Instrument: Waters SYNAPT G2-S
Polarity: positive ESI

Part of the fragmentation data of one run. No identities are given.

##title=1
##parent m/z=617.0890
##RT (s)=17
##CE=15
- 149.0243 (100)
- 193.0496 (66)
- 577.1323 (41)
- 121.0286 (21)
- 237.0733 (17)
- 341.0615 (8)
- 385.0845 (6)
- 175.0410 (6)
- 385.0934 (6)
- 365.0630 (5)

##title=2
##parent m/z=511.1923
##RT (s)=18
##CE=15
- 149.0231 (100)
- 193.0493 (69)
- 511.1900 (42)
- 385.0874 (36)
- 341.0619 (18)
- 121.0282 (16)
- 422.4726 (13)
- 109.1035 (11)
- 194.0543 (9)
- 150.0250 (9)

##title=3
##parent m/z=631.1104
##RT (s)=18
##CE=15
- 631.1103 (100)
- 207.0628 (7)
- 149.9506 (5)
- 204.9865 (4)
- 207.0678 (4)
- 109.1037 (4)
- 341.0988 (3)
- 113.9263 (3)
- 193.0462 (3)
- 213.1273 (3)

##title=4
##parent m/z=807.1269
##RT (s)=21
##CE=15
- 807.1268 (100)
- 341.0602 (1)
- 193.0496 (1)
- 385.0926 (1)
- 273.8095 (1)
- 313.2782 (1)
- 149.0203 (1)
- 298.0797 (1)
- 637.3618 (1)
- 486.5589 (1)

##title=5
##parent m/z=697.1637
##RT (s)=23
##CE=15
- 697.1644 (100)
- 311.2924 (4)
- 139.1762 (3)
- 149.0208 (3)
- 509.1795 (3)
- 193.0470 (3)
- 411.3178 (2)
- 669.6609 (2)
- 193.0542 (2)
- 112.8964 (2)

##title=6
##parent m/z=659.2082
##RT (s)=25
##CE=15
- 149.0231 (100)
- 659.2091 (64)
- 193.0489 (61)
- 341.0642 (31)
- 121.0290 (15)
- 385.0921 (10)
- 109.1010 (8)
- 150.0265 (8)
- 194.0524 (7)
- 533.1044 (7)

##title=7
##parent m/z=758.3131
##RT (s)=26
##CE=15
- 281.0498 (100)
- 741.2850 (68)
- 149.0234 (66)
- 193.0491 (64)
- 301.1421 (49)
- 341.0162 (44)
- 341.0628 (37)
- 742.2886 (36)
- 467.1667 (33)
- 221.0836 (29)

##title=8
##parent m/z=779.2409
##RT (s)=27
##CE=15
- 779.2424 (100)
- 112.8963 (6)
- 193.0456 (3)
- 398.9479 (2)
- 697.1617 (2)
- 462.5129 (2)
- 207.0659 (2)
- 677.4660 (2)
- 576.9235 (2)
- 605.3720 (2)

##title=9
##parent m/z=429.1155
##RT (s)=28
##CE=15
- 149.0234 (100)
- 193.0489 (84)
- 429.1152 (62)
- 385.0883 (51)
- 341.0643 (49)
- 237.0757 (34)
- 121.0283 (24)
- 386.0938 (12)
- 194.0529 (11)
- 150.0271 (10)

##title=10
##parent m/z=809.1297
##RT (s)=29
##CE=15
- 809.1289 (100)
- 193.0499 (18)
- 807.1221 (12)
- 807.1380 (11)
- 237.0745 (8)
- 265.0709 (6)
- 535.8385 (6)
- 495.5517 (6)
- 542.5636 (6)
- 149.0215 (5)

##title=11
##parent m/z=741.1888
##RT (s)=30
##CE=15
- 149.0227 (100)
- 193.0489 (67)
- 741.1865 (33)
- 341.0642 (28)
- 257.1153 (22)
- 109.1019 (14)
- 121.0290 (14)
- 301.1444 (13)
- 237.0760 (13)
- 342.0713 (9)

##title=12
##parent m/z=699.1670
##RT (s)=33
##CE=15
- 149.0211 (100)
- 237.0776 (80)
- 149.0257 (60)
- 193.0456 (57)
- 577.1247 (55)
- 447.6874 (46)
- 429.1146 (43)
- 385.0869 (42)
- 577.1416 (33)
- 286.9797 (30)

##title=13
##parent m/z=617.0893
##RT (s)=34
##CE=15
- 149.0228 (100)
- 193.0494 (95)
- 577.1227 (43)
- 577.1384 (33)
- 237.0764 (26)
- 385.0889 (22)
- 341.0679 (20)
- 121.0294 (13)
- 325.0676 (11)
- 533.1044 (8)

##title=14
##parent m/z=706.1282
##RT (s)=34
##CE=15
- 706.1273 (100)
- 193.0467 (14)
- 237.0741 (12)
- 207.0660 (10)
- 149.0218 (9)
- 194.0543 (7)
- 637.1769 (4)
- 511.1983 (4)
- 138.0888 (3)
- 326.0731 (3)

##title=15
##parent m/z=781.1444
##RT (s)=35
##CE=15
- 781.1453 (100)
- 207.0640 (17)
- 769.1644 (4)
- 163.0358 (4)
- 149.0223 (4)
- 562.7806 (3)
- 643.1384 (3)
- 208.0689 (3)
- 452.1978 (3)
- 301.1472 (2)

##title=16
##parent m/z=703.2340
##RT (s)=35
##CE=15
- 149.0229 (100)
- 703.2314 (85)
- 193.0486 (68)
- 577.1321 (65)
- 385.0872 (15)
- 341.0590 (12)
- 194.0524 (11)
- 109.1003 (11)
- 341.0666 (11)
- 257.1147 (11)

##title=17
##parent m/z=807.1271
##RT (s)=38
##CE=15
- 807.1274 (100)
- 149.0237 (2)
- 743.5090 (1)
- 723.1796 (1)
- 243.2096 (1)
- 500.3282 (1)
- 604.3968 (1)
- 786.6730 (1)
- 341.0666 (1)
- 549.4922 (1)

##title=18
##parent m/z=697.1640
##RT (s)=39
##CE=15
- 697.1591 (100)
- 311.2956 (14)
- 312.2939 (4)
- 237.0741 (3)
- 426.4176 (3)
- 393.1832 (2)
- 122.0314 (2)
- 410.6996 (2)
- 638.8086 (2)
- 193.0496 (2)

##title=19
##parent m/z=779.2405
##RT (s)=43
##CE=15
- 779.2416 (100)
- 193.0502 (4)
- 207.0625 (4)
- 149.0573 (2)
- 731.8373 (2)
- 735.5629 (2)
- 764.7757 (2)
- 355.0841 (2)
- 583.6123 (2)
- 422.2273 (2)

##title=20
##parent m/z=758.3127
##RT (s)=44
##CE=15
- 281.0502 (100)
- 149.0232 (82)
- 193.0491 (73)
- 741.2869 (71)
- 341.0175 (52)
- 221.0837 (43)
- 742.2839 (38)
- 467.1683 (34)
- 301.1433 (32)
- 282.0503 (29)

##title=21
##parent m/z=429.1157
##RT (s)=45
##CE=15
- 149.0235 (100)
- 193.0486 (69)
- 429.1167 (54)
- 385.0898 (38)
- 341.0650 (34)
- 121.0278 (16)
- 237.0770 (12)
- 386.0938 (11)
- 237.0699 (8)
- 342.0678 (8)

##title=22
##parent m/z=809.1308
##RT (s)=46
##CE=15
- 809.1332 (100)
- 237.0764 (8)
- 807.1349 (7)
- 193.0459 (6)
- 193.0513 (5)
- 149.0202 (5)
- 347.7156 (5)
- 400.1181 (5)
- 149.0260 (4)
- 139.9146 (4)

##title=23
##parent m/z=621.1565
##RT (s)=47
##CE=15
- 149.0231 (100)
- 193.0496 (75)
- 621.1550 (73)
- 577.1310 (43)
- 578.1333 (18)
- 121.0285 (16)
- 237.0756 (15)
- 385.0943 (11)
- 341.0616 (9)
- 385.0853 (6)

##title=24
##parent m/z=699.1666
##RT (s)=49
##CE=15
- 149.0224 (100)
- 699.1640 (95)
- 193.0454 (66)
- 577.1365 (58)
- 193.0525 (56)
- 237.0754 (47)
- 112.8952 (33)
- 341.0642 (33)
- 577.1231 (32)
- 237.0701 (28)

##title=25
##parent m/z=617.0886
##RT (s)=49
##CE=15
- 149.0237 (100)
- 193.0497 (50)
- 577.1348 (22)
- 237.0801 (10)
- 385.0872 (9)
- 429.1136 (8)
- 341.0709 (7)
- 341.0613 (7)
- 219.0647 (5)
- 358.2280 (5)

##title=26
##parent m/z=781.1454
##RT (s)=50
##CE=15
- 781.1450 (100)
- 207.0639 (18)
- 163.0385 (8)
- 193.0461 (7)
- 121.0267 (6)
- 341.0604 (4)
- 149.0216 (4)
- 648.0364 (3)
- 208.0667 (3)
- 697.1530 (3)

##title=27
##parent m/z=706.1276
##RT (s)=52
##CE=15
- 706.1296 (100)
- 149.0222 (14)
- 237.0736 (8)
- 194.0500 (8)
- 193.0513 (7)
- 109.1017 (6)
- 341.0609 (6)
- 163.0387 (6)
- 512.1956 (4)
- 207.0681 (4)

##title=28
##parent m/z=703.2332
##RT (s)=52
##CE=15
- 149.0235 (100)
- 193.0492 (79)
- 703.2330 (63)
- 577.1316 (51)
- 341.0665 (27)
- 121.0280 (20)
- 578.1356 (16)
- 109.1005 (14)
- 385.0860 (12)
- 237.0731 (11)

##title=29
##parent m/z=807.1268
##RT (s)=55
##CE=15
- 807.1270 (100)
- 112.8954 (2)
- 521.6874 (1)
- 193.0541 (1)
- 537.4733 (1)
- 301.1400 (1)
- 193.0486 (1)
- 126.0551 (1)
- 109.1025 (1)
- 523.8038 (1)

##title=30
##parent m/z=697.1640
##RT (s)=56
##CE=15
- 697.1612 (100)
- 149.0238 (6)
- 311.2913 (4)
- 577.1313 (3)
- 120.9676 (3)
- 251.1283 (2)
- 114.8948 (2)
- 312.2939 (2)
- 193.0503 (2)
- 695.5757 (1)

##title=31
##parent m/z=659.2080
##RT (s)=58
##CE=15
- 149.0231 (100)
- 193.0489 (76)
- 659.2081 (62)
- 121.0287 (20)
- 385.0880 (17)
- 341.0592 (14)
- 341.0676 (13)
- 257.1157 (8)
- 150.0274 (8)
- 533.1047 (7)

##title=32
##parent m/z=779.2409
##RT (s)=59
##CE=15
- 779.2402 (100)
- 207.0640 (4)
- 610.4750 (3)
- 716.2853 (3)
- 697.4691 (3)
- 163.0363 (2)
- 696.2078 (2)
- 680.1801 (2)
- 759.4514 (2)
- 557.3979 (2)

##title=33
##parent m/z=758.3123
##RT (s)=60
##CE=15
- 281.0503 (100)
- 193.0494 (70)
- 741.2849 (62)
- 149.0236 (60)
- 301.1416 (53)
- 221.0832 (40)
- 467.1658 (36)
- 341.0624 (34)
- 282.0505 (28)
- 147.0661 (28)

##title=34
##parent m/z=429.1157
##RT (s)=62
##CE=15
- 149.0234 (100)
- 193.0493 (71)
- 385.0883 (55)
- 429.1160 (53)
- 341.0639 (37)
- 237.0748 (28)
- 121.0281 (11)
- 342.0683 (11)
- 194.0547 (9)
- 386.0925 (6)

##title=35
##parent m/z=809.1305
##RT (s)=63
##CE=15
- 809.1275 (100)
- 193.0480 (15)
- 807.1247 (11)
- 341.0668 (11)
- 149.0221 (11)
- 807.1388 (9)
- 237.0764 (9)
- 112.8943 (8)
- 622.2305 (6)
- 491.8353 (5)

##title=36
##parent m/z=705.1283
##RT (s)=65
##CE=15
- 705.1301 (100)
- 193.0489 (24)
- 578.1368 (14)
- 149.0238 (10)
- 150.0245 (6)
- 385.0907 (5)
- 237.0746 (5)
- 112.8977 (4)
- 207.0643 (4)
- 194.0572 (4)

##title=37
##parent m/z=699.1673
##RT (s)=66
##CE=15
- 149.0237 (100)
- 577.1289 (83)
- 237.0758 (65)
- 699.1666 (60)
- 193.0514 (46)
- 561.3849 (44)
- 517.3508 (38)
- 193.0457 (35)
- 120.9664 (30)
- 366.3652 (28)

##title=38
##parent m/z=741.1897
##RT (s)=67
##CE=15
- 149.0234 (100)
- 193.0484 (63)
- 741.1860 (37)
- 341.0605 (25)
- 109.1008 (19)
- 150.0265 (11)
- 257.1121 (11)
- 297.0443 (9)
- 194.0513 (7)
- 301.1395 (7)

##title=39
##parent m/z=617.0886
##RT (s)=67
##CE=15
- 149.0231 (100)
- 577.1301 (78)
- 193.0493 (61)
- 237.0751 (19)
- 341.0660 (17)
- 385.0898 (17)
- 175.0388 (13)
- 112.8949 (11)
- 121.0292 (8)
- 219.0680 (8)

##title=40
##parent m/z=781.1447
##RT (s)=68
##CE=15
- 781.1547 (100)
- 781.1368 (79)
- 163.0395 (36)
- 193.0452 (15)
- 207.0655 (15)
- 779.2337 (11)
- 532.7412 (9)
- 149.0233 (9)
- 577.1556 (9)
- 777.4664 (9)

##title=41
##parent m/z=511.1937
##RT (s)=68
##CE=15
- 193.0497 (100)
- 149.0236 (90)
- 385.0872 (41)
- 341.0652 (36)
- 511.1998 (22)
- 121.0283 (20)
- 194.0525 (13)
- 240.2681 (11)
- 467.1697 (11)
- 150.0238 (11)

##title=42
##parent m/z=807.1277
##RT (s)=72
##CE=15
- 807.1273 (100)
- 102.0925 (2)
- 659.4366 (1)
- 123.1171 (1)
- 335.2299 (1)
- 658.9402 (1)
- 385.0785 (1)
- 184.1678 (1)
- 203.1075 (1)
- 112.8962 (1)

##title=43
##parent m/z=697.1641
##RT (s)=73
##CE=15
- 697.1685 (100)
- 659.2764 (36)
- 311.2950 (14)
- 586.4287 (7)
- 660.2877 (7)
- 659.2901 (6)
- 341.0633 (5)
- 383.0401 (5)
- 193.0468 (5)
- 147.1141 (5)

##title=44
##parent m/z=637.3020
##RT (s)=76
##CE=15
- 581.2394 (100)
- 525.1768 (54)
- 337.0225 (45)
- 637.3010 (42)
- 582.2431 (28)
- 393.0845 (20)
- 526.1808 (14)
- 469.1152 (11)
- 621.1545 (9)
- 147.1167 (8)

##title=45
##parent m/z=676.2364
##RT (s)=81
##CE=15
- 659.2081 (100)
- 149.0235 (97)
- 193.0493 (80)
- 385.0894 (52)
- 660.2109 (39)
- 301.1421 (36)
- 341.0644 (35)
- 121.0284 (19)
- 257.1167 (16)
- 109.1018 (15)

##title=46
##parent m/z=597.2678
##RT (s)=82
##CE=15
- 579.1362 (100)
- 597.2665 (42)
- 216.1212 (32)
- 580.1394 (27)
- 149.0222 (22)
- 150.0257 (21)
- 184.1679 (16)
- 459.3093 (15)
- 313.1217 (12)
- 387.0961 (11)

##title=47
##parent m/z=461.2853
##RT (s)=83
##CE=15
- 461.2853 (100)

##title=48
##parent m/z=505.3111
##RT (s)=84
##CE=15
- 505.3115 (100)

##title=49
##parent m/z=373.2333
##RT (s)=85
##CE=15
- 105.0703 (100)
- 144.1342 (89)
- 302.1821 (85)
- 302.1901 (75)
- 135.0814 (73)
- 121.0653 (71)
- 172.1137 (65)
- 128.0621 (62)
- 195.0824 (61)
- 189.1573 (57)

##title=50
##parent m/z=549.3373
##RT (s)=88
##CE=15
- 549.3367 (100)

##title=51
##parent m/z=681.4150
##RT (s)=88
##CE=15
- 681.4147 (100)

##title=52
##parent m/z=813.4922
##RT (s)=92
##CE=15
- 813.4919 (100)
- 193.0494 (2)
- 237.0740 (1)
- 149.0233 (1)
- 647.4987 (1)
- 237.0797 (1)

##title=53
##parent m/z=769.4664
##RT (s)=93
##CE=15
- 769.4649 (100)
- 193.0492 (47)
- 149.0236 (23)
- 194.0525 (7)
- 341.0642 (5)
- 121.0286 (4)
- 385.0902 (3)
- 150.0276 (2)

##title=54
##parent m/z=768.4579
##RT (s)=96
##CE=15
- 768.4590 (100)
- 193.0490 (55)
- 149.0234 (28)
- 194.0528 (6)
- 341.0653 (5)
- 385.0886 (5)
- 601.5141 (3)
- 121.0289 (3)
- 405.1592 (3)
- 133.0851 (3)

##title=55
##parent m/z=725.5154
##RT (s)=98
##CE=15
- 149.0230 (100)
- 193.0488 (57)
- 689.3998 (30)
- 237.0752 (26)
- 625.4658 (22)
- 177.1096 (18)
- 688.8669 (18)
- 685.4487 (16)
- 202.1054 (16)
- 479.1406 (15)

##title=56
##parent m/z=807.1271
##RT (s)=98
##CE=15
- 184.0731 (100)
- 125.0000 (8)
- 807.1272 (7)
- 185.0764 (5)

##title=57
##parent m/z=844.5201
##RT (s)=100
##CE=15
- 844.5198 (100)
- 785.4467 (76)
- 786.4497 (37)
- 787.4555 (22)
- 661.4550 (8)
- 788.4593 (5)
- 662.4579 (4)
- 623.4994 (2)
- 663.4653 (2)
- 162.9552 (2)

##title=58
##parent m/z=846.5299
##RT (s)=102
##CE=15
- 846.5287 (100)
- 787.4547 (60)
- 786.4496 (47)
- 788.4590 (22)
- 789.4739 (11)
- 785.4471 (9)
- 184.0726 (7)
- 663.4653 (6)
- 662.4584 (5)
- 844.5152 (5)

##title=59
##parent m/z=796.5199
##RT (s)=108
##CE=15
- 796.5198 (100)
- 737.4467 (65)
- 738.4495 (28)
- 739.4537 (14)
- 184.0728 (9)
- 575.5007 (4)
- 613.4559 (3)
- 740.4564 (3)
- 162.9552 (3)
- 736.4341 (2)

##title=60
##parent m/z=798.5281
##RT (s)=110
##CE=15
- 798.5278 (100)
- 739.4538 (66)
- 738.4489 (54)
- 184.0729 (31)
- 740.4565 (20)
- 737.4479 (12)
- 796.5164 (9)
- 741.4559 (4)
- 162.9556 (4)
- 576.5024 (4)

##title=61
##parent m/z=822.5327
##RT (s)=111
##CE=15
- 184.0732 (100)
- 822.5361 (76)
- 763.4587 (41)
- 764.4587 (16)
- 765.4744 (15)
- 762.4583 (10)
- 763.4410 (8)
- 762.4401 (8)
- 764.4730 (7)
- 125.0001 (6)

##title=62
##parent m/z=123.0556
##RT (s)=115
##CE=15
- 123.0553 (100)
- 105.0443 (4)
- 106.0287 (3)
- 103.0268 (2)

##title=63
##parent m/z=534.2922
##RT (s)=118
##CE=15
- 475.2193 (100)
- 104.1069 (85)
- 534.2917 (58)
- 476.2217 (23)
- 184.0730 (14)
- 477.2185 (12)
- 281.0482 (8)
- 105.1109 (4)
- 149.0239 (4)
- 124.9998 (3)

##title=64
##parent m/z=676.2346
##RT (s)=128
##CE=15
- 659.2086 (100)
- 149.0229 (96)
- 193.0492 (78)
- 385.0898 (47)
- 301.1418 (35)
- 341.0633 (34)
- 660.2086 (26)
- 121.0287 (17)
- 386.0936 (16)
- 641.2003 (15)

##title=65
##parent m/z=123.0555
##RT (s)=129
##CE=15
- 123.0553 (100)
- 106.0302 (6)
- 104.0122 (5)
- 108.8522 (3)
- 117.9925 (3)
- 108.1389 (3)
- 111.0071 (3)
- 109.0771 (3)
- 121.0004 (3)
- 112.8782 (2)

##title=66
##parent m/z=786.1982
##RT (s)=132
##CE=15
- 193.0491 (100)
- 769.1719 (82)
- 184.0731 (67)
- 149.0233 (45)
- 770.1742 (40)
- 194.0537 (9)
- 771.1771 (8)
- 341.0623 (7)
- 185.0764 (6)
- 150.0264 (5)

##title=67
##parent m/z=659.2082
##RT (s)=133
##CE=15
- 149.0233 (100)
- 193.0495 (68)
- 659.2082 (64)
- 341.0642 (33)
- 121.0288 (21)
- 385.0898 (16)
- 194.0533 (15)
- 533.1074 (14)
- 150.0275 (12)
- 342.0661 (11)

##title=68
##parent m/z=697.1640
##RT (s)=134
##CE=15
- 697.1667 (100)
- 697.1544 (38)
- 193.0494 (13)
- 647.9326 (10)
- 385.4514 (9)
- 506.8468 (9)
- 532.3834 (8)
- 669.5228 (8)
- 321.2343 (7)
- 492.1484 (7)

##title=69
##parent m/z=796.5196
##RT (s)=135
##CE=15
- 796.5195 (100)
- 737.4465 (66)
- 738.4487 (31)
- 184.0735 (9)
- 739.4474 (8)
- 739.4656 (5)
- 613.4568 (4)
- 575.5034 (3)
- 592.2018 (3)
- 162.9540 (3)

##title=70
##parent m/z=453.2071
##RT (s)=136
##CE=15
- 453.2080 (100)
- 178.1323 (1)
- 313.2730 (1)
- 294.1421 (1)
- 200.1640 (1)
- 395.3314 (1)
- 133.0992 (1)
- 193.0492 (1)
- 303.0651 (1)

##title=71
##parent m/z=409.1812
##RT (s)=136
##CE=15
- 409.1812 (100)
- 237.0759 (2)
- 105.0700 (1)
- 206.1007 (1)
- 396.6681 (1)
- 218.1208 (1)
- 378.1392 (1)
- 396.1662 (1)
- 190.0851 (1)
- 328.1918 (1)

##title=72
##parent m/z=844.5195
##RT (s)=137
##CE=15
- 844.5175 (100)
- 785.4468 (65)
- 786.4490 (34)
- 787.4499 (16)
- 661.4536 (8)
- 184.0705 (7)
- 788.4638 (6)
- 787.4693 (4)
- 624.4944 (3)
- 788.4445 (3)

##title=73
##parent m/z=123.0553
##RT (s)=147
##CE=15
- 123.0560 (100)
- 106.0295 (4)
- 100.4294 (4)
- 105.2036 (2)

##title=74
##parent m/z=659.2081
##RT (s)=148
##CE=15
- 149.0231 (100)
- 193.0495 (77)
- 659.2097 (68)
- 341.0629 (27)
- 385.0902 (12)
- 150.0256 (10)
- 109.1007 (9)
- 121.0278 (9)
- 194.0530 (8)
- 257.1160 (6)

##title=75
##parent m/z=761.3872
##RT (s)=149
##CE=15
- 184.0735 (100)
- 761.3868 (92)
- 185.0767 (11)
- 125.0001 (8)
- 623.5007 (7)
- 186.0779 (6)
- 281.0518 (4)
- 185.0712 (3)
- 283.0417 (2)
- 759.5654 (2)

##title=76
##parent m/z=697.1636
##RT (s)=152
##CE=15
- 697.1625 (100)
- 311.2978 (6)
- 230.2882 (6)
- 622.7488 (6)
- 548.5606 (5)
- 284.1837 (5)
- 518.2855 (5)
- 193.0512 (4)
- 547.0630 (4)
- 648.7235 (4)

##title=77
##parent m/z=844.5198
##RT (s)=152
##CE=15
- 844.5202 (100)
- 785.4481 (61)
- 786.4496 (32)
- 787.4525 (17)
- 661.4561 (7)
- 788.4595 (4)
- 787.4756 (4)
- 184.0725 (3)
- 663.4563 (2)
- 662.4495 (2)

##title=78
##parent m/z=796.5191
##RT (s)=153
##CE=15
- 796.5226 (100)
- 737.4484 (62)
- 738.4545 (23)
- 739.4545 (15)
- 184.0738 (13)
- 738.4354 (9)
- 575.4993 (6)
- 739.4734 (4)
- 613.4576 (4)
- 736.4389 (3)

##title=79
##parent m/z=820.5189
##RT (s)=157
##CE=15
- 820.5236 (100)
- 761.4473 (75)
- 820.5070 (50)
- 762.4507 (31)
- 184.0738 (24)
- 763.4586 (24)
- 763.4424 (10)
- 763.4807 (7)
- 760.4311 (7)
- 764.4570 (7)

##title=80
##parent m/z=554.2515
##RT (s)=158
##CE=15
- 554.2486 (100)
- 536.2416 (72)
- 518.2270 (61)
- 500.2170 (45)
- 429.2376 (43)
- 411.2275 (35)
- 519.2322 (30)
- 537.2489 (19)
- 430.2425 (18)
- 501.2246 (13)

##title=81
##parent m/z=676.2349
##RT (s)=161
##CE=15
- 659.2083 (100)
- 149.0235 (97)
- 193.0490 (84)
- 385.0898 (59)
- 660.2120 (45)
- 301.1429 (40)
- 341.0641 (38)
- 533.1049 (16)
- 109.1014 (14)
- 257.1154 (14)

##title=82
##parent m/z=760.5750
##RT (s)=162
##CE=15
- 184.0729 (100)
- 185.0761 (10)
- 125.0000 (9)
- 760.5735 (8)
- 281.0503 (4)
- 186.0770 (3)

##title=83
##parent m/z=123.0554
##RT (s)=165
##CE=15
- 123.0557 (100)
- 106.0288 (13)
- 107.0640 (3)

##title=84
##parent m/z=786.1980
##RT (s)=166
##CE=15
- 193.0492 (100)
- 769.1708 (77)
- 184.0730 (59)
- 149.0236 (48)
- 770.1764 (39)
- 194.0537 (11)
- 185.0762 (9)
- 341.0627 (8)
- 771.1793 (6)
- 385.0955 (4)

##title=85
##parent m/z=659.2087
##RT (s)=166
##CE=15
- 149.0235 (100)
- 659.2081 (70)
- 193.0499 (62)
- 341.0654 (28)
- 385.0916 (20)
- 121.0285 (14)
- 109.1010 (10)
- 194.0527 (7)
- 533.1042 (7)
- 257.1149 (7)

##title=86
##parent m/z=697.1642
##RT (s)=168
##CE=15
- 697.1653 (100)
- 576.2351 (21)
- 577.2292 (12)
- 578.2330 (10)
- 592.1996 (8)
- 594.2153 (6)
- 595.2156 (6)
- 184.0719 (5)
- 464.7289 (5)
- 673.1721 (5)

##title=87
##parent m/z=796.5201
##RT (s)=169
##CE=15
- 796.5204 (100)
- 737.4478 (55)
- 738.4490 (30)
- 739.4555 (15)
- 184.0732 (8)
- 575.5050 (6)
- 592.2141 (4)
- 740.4665 (4)
- 592.1998 (4)
- 576.2349 (3)

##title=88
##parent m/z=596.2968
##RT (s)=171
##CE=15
- 578.1334 (100)
- 579.1375 (48)
- 185.0984 (38)
- 149.0235 (35)
- 552.3036 (26)
- 150.0262 (17)
- 198.1051 (13)
- 193.0466 (11)
- 121.0294 (11)
- 193.0509 (10)

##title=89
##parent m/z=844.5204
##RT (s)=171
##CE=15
- 844.5184 (100)
- 785.4464 (60)
- 786.4551 (25)
- 786.4386 (20)
- 787.4566 (19)
- 592.2064 (10)
- 184.0728 (8)
- 787.4760 (6)
- 788.4664 (6)
- 788.4543 (5)

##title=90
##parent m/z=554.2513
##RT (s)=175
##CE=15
- 554.2502 (100)
- 518.2297 (64)
- 536.2375 (58)
- 429.2381 (51)
- 500.2189 (51)
- 411.2298 (37)
- 430.2383 (19)
- 519.2341 (16)
- 520.2294 (14)
- 537.2465 (12)

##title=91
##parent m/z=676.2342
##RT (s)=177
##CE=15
- 659.2080 (100)
- 149.0234 (90)
- 193.0488 (74)
- 385.0900 (47)
- 660.2115 (39)
- 341.0646 (34)
- 301.1378 (18)
- 533.1038 (18)
- 109.1013 (14)
- 257.1171 (14)

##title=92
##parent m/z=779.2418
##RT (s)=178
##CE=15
- 184.0730 (100)
- 779.2437 (10)
- 125.0004 (8)
- 597.4840 (3)
- 185.0751 (2)

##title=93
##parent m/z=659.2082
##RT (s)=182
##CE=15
- 149.0234 (100)
- 659.2090 (68)
- 193.0489 (58)
- 341.0630 (24)
- 385.0901 (17)
- 121.0286 (11)
- 109.1008 (6)
- 257.1169 (6)
- 301.1407 (6)
- 150.0282 (6)

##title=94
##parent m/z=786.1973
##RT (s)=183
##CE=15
- 193.0489 (100)
- 769.1712 (70)
- 149.0234 (43)
- 770.1733 (36)
- 184.0731 (33)
- 194.0526 (13)
- 771.1765 (9)
- 341.0648 (7)
- 150.0264 (6)
- 385.0894 (5)

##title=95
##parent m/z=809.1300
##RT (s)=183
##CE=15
- 184.0730 (100)
- 185.0771 (14)
- 125.0001 (9)
- 809.1210 (7)
- 809.1422 (4)
- 592.2114 (3)
- 186.0792 (2)

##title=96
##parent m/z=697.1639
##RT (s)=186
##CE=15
- 697.1590 (100)
- 311.2961 (12)
- 595.2099 (7)
- 312.2987 (6)
- 576.2316 (6)
- 212.1011 (5)
- 595.1982 (5)
- 476.5281 (4)
- 577.2214 (4)
- 593.2064 (4)

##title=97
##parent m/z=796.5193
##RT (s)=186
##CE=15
- 796.5211 (100)
- 737.4512 (30)
- 738.4482 (27)
- 592.2076 (22)
- 737.4352 (21)
- 184.0732 (16)
- 739.4613 (15)
- 739.4395 (7)
- 593.2064 (6)
- 738.4678 (6)

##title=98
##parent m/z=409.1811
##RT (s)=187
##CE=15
- 409.1818 (100)
- 116.0701 (3)
- 175.0765 (2)
- 133.1023 (2)
- 309.2195 (2)
- 116.0609 (2)
- 328.2037 (2)
- 360.2968 (2)
- 132.0589 (2)
- 153.0658 (2)

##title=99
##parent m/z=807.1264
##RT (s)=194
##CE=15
- 184.0727 (100)
- 807.1250 (25)
- 124.9998 (7)
- 185.0733 (3)
- 185.0786 (2)

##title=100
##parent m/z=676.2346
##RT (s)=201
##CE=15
- 659.2079 (100)
- 149.0231 (96)
- 193.0492 (81)
- 385.0901 (49)
- 660.2100 (43)
- 341.0636 (34)
- 301.1420 (28)
- 533.1034 (17)
- 109.1009 (16)
- 121.0290 (15)

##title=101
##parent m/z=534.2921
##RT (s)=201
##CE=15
- 475.2185 (100)
- 104.1073 (76)
- 534.2911 (64)
- 281.0500 (46)
- 148.0044 (37)
- 476.2227 (33)
- 502.2574 (31)
- 413.2661 (29)
- 484.2423 (24)
- 395.2519 (18)

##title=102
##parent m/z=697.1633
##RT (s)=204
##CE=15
- 697.1616 (100)
- 311.2919 (10)
- 595.2050 (5)
- 594.2058 (5)
- 695.4277 (4)
- 230.0945 (4)
- 302.1435 (4)
- 429.1231 (4)
- 341.0665 (4)
- 193.0533 (4)

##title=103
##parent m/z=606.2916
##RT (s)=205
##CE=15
- 547.2198 (100)
- 104.1074 (65)
- 606.2921 (54)
- 548.2211 (31)
- 355.0666 (23)
- 266.9962 (11)
- 267.0027 (11)
- 549.2203 (11)
- 221.0843 (11)
- 281.0537 (9)

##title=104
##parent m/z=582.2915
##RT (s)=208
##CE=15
- 104.1073 (100)
- 523.2185 (86)
- 582.2904 (54)
- 524.2206 (25)
- 525.2314 (22)
- 105.1112 (8)
- 524.2377 (5)
- 525.2117 (5)
- 193.0493 (4)
- 541.7601 (3)

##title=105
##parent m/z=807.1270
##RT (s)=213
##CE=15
- 184.0731 (100)
- 807.1241 (43)
- 125.0002 (8)
- 185.0752 (5)

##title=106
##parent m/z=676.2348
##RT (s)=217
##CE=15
- 659.2070 (100)
- 149.0233 (100)
- 193.0491 (92)
- 385.0894 (51)
- 341.0636 (46)
- 301.1429 (38)
- 660.2178 (26)
- 257.1174 (19)
- 576.2331 (18)
- 109.1009 (16)

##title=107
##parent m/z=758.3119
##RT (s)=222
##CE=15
- 184.0732 (100)
- 281.0505 (20)
- 193.0491 (15)
- 741.2866 (14)
- 149.0228 (12)
- 341.0154 (7)
- 301.1432 (7)
- 185.0761 (7)
- 742.2912 (6)
- 221.0819 (5)

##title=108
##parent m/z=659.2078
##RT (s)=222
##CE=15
- 149.0235 (100)
- 659.2095 (69)
- 193.0492 (55)
- 341.0640 (20)
- 121.0285 (17)
- 533.1032 (11)
- 385.0891 (9)
- 109.1007 (9)
- 301.1413 (8)
- 194.0532 (5)

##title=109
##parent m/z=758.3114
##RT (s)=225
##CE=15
- 184.0733 (100)
- 281.0500 (21)
- 741.2855 (17)
- 193.0486 (17)
- 149.0230 (11)
- 124.9998 (9)
- 301.1436 (9)
- 282.0511 (8)
- 341.0149 (7)
- 221.0848 (7)

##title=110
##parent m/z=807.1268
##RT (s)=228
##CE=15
- 184.0732 (100)
- 807.1260 (83)
- 124.9997 (11)
- 185.0757 (9)
- 592.2068 (6)
- 576.2308 (4)
- 149.0224 (3)
- 341.0672 (2)

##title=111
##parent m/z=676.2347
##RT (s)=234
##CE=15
- 149.0232 (100)
- 659.2075 (100)
- 193.0493 (73)
- 385.0886 (54)
- 660.2112 (40)
- 341.0650 (36)
- 301.1432 (34)
- 121.0285 (16)
- 257.1173 (16)
- 109.1012 (15)

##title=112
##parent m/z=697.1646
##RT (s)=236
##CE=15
- 697.1651 (100)
- 578.2214 (7)
- 237.0777 (7)
- 595.1952 (6)
- 366.7808 (5)
- 558.1575 (4)
- 196.8724 (4)
- 639.3885 (4)
- 652.7531 (4)
- 230.1451 (4)

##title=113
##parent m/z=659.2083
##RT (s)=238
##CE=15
- 149.0235 (100)
- 193.0498 (56)
- 659.2068 (53)
- 341.0656 (31)
- 121.0285 (17)
- 385.0888 (14)
- 109.1020 (12)
- 257.1165 (10)
- 533.1046 (10)
- 301.1422 (9)

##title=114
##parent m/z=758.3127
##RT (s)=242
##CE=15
- 184.0730 (100)
- 281.0496 (38)
- 193.0500 (27)
- 149.0230 (22)
- 341.0177 (16)
- 301.1425 (14)
- 282.0509 (11)
- 741.2793 (11)
- 221.0837 (10)
- 741.2968 (9)

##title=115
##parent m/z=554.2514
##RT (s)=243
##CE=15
- 554.2508 (100)
- 518.2294 (68)
- 536.2415 (54)
- 499.2217 (52)
- 500.2177 (51)
- 104.1066 (43)
- 429.2351 (32)
- 429.2463 (31)
- 411.2333 (28)
- 163.9776 (19)

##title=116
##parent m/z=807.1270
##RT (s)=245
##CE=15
- 807.1270 (100)
- 184.0730 (81)
- 623.4984 (8)
- 124.9990 (6)
- 185.0765 (5)
- 193.0491 (3)
- 625.5082 (2)
- 624.5074 (2)
- 592.2034 (2)

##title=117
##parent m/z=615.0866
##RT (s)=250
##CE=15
- 531.2048 (100)
- 531.2204 (39)
- 515.2107 (27)
- 560.2537 (23)
- 529.2037 (17)
- 313.2729 (17)
- 615.0911 (16)
- 515.2238 (16)
- 193.0492 (15)
- 190.0151 (14)

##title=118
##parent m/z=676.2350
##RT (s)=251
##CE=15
- 659.2081 (100)
- 149.0231 (98)
- 193.0491 (76)
- 660.2115 (45)
- 385.0893 (44)
- 301.1414 (38)
- 341.0622 (31)
- 533.1031 (18)
- 121.0288 (17)
- 341.0707 (13)
